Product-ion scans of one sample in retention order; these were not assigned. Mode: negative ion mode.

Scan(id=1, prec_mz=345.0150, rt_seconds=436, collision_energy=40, productMz=np.array([203.087,202.079,59.014,201.071,141.017,262.854,99.007,239.206]), ab=np.array([100,98,50,46,34,13,5,4]))

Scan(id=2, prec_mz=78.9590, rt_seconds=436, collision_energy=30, productMz=np.array([78.959,64.768,60.155]), ab=np.array([100,29,22]))

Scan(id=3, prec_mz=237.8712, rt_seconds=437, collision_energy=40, productMz=np.array([237.872,202.079,203.087,201.071,159.894,219.861,64.997,214.926]), ab=np.array([100,86,73,36,15,4,4,4]))

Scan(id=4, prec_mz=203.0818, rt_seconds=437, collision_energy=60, productMz=np.array([201.072,59.014,160.893,161.803]), ab=np.array([100,81,23,12]))

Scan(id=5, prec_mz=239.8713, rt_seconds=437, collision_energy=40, productMz=np.array([202.079,203.087,239.872,201.071,161.894,53.056,224.030,85.922,113.905]), ab=np.array([100,96,83,49,12,5,5,5,5]))

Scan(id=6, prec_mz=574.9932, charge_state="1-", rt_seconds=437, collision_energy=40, productMz=np.array([202.079,203.087,201.072,246.982,328.985,59.014,141.017,202.055,410.987,416.679,419.066,227.821]), ab=np.array([100,88,47,46,42,36,31,10,8,5,5,5]))

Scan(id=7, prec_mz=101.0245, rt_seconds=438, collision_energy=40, productMz=np.array([84.989,61.948]), ab=np.array([100,99]))

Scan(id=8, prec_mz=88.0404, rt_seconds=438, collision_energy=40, productMz=np.array([88.040,51.848]), ab=np.array([100,5]))

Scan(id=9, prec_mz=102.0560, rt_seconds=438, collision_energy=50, productMz=np.array([61.989,68.703]), ab=np.array([100,24]))

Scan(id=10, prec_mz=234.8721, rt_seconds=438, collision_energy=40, productMz=np.array([203.087,202.079,234.872,201.072,156.895,168.990,59.014,216.862,148.035,219.080,139.980]), ab=np.array([100,97,67,48,12,7,6,5,3,3,3]))

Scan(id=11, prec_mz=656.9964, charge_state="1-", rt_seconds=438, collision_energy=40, productMz=np.array([202.079,203.087,201.072,246.983,141.017,328.985,59.014,410.987,279.112,54.031,85.932,58.059]), ab=np.array([100,99,49,27,25,22,19,13,4,4,4,3]))

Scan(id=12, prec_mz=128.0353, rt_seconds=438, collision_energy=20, productMz=np.array([128.035,72.880,93.956]), ab=np.array([100,3,2]))

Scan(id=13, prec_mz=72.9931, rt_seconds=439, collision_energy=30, productMz=np.array([72.993,58.053]), ab=np.array([100,21]))

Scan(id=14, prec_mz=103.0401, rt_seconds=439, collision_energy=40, productMz=np.array([76.007,51.759,99.378]), ab=np.array([100,48,41]))

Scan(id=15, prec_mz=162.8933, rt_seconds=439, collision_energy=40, productMz=np.array([162.894,61.989,145.892,127.003]), ab=np.array([100,16,9,8]))

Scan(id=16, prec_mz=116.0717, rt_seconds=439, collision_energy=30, productMz=np.array([116.072,99.926]), ab=np.array([100,24]))

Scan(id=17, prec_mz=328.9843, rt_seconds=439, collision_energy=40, productMz=np.array([203.087,202.079,201.072,59.014,141.017,246.982,162.983,203.053,104.917,110.014]), ab=np.array([100,94,45,33,17,11,6,4,4,4]))

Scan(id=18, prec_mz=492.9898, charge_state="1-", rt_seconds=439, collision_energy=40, productMz=np.array([203.087,202.079,201.072,59.014,328.983,141.017,246.983,179.100,69.074,363.927,240.931]), ab=np.array([100,99,42,21,18,17,16,4,4,4,3]))

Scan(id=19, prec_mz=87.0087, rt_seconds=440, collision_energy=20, productMz=np.array([87.009,59.930]), ab=np.array([100,43]))

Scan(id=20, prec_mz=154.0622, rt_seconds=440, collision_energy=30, productMz=np.array([50.726,130.164,108.352,150.650,73.479]), ab=np.array([100,90,88,87,74]))

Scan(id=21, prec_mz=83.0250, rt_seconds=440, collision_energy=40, productMz=np.array([83.025,68.002,70.348,54.286,69.832]), ab=np.array([100,6,1,1,1]))

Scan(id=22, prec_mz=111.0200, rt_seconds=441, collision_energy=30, productMz=np.array([111.020,83.236]), ab=np.array([100,9]))

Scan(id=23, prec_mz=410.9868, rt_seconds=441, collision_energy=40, productMz=np.array([203.087,202.079,201.071,59.014,246.981,141.017,328.985,331.888,210.192]), ab=np.array([100,83,45,45,34,26,8,3,3]))

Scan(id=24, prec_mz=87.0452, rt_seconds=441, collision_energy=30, productMz=np.array([87.046,54.491,64.073,55.403,59.497]), ab=np.array([100,48,42,40,40]))

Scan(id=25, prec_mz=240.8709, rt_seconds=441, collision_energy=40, productMz=np.array([203.087,202.079,240.871,201.071,162.894,222.861,112.874]), ab=np.array([100,95,62,45,7,4,4]))

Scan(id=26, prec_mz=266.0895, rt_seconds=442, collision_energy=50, productMz=np.array([203.087,202.079,201.072,134.047,61.988,110.088,65.993]), ab=np.array([100,89,42,9,5,4,3]))

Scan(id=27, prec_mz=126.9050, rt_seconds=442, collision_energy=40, productMz=np.array([126.905,59.014,61.989,118.885]), ab=np.array([100,4,2,2]))

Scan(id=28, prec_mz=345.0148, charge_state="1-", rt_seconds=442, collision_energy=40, productMz=np.array([202.079,203.087,201.071,59.014,141.017,262.855,202.977,149.888,99.007]), ab=np.array([100,98,46,31,19,7,3,3,3]))

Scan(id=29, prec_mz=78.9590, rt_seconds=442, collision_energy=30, productMz=np.array([79.018,78.919,78.959]), ab=np.array([100,56,44]))

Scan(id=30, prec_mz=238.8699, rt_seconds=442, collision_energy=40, productMz=np.array([203.087,202.079,201.071,238.870,223.029,160.894,219.082,110.878,202.056]), ab=np.array([100,95,56,47,6,5,4,3,2]))

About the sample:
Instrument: Thermo Orbitrap Exploris 120
Preparation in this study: 25 mg colon homogenized in 80% methanol, extracted at -20°C, dried, reconstituted; HILIC (Atlantis BEH Z-HILIC) LC-MS on Orbitrap Exploris 120, negative ESI, m/z 70-1050; pooled QC.
Sample: run type: pooled QC; method: QC scan range m/z 70-1050; chromatography: HILIC; Atlantis Premier BEH Z-HILIC Column (2.1 × 100 mm, 1.7 μm); material: Colon
Data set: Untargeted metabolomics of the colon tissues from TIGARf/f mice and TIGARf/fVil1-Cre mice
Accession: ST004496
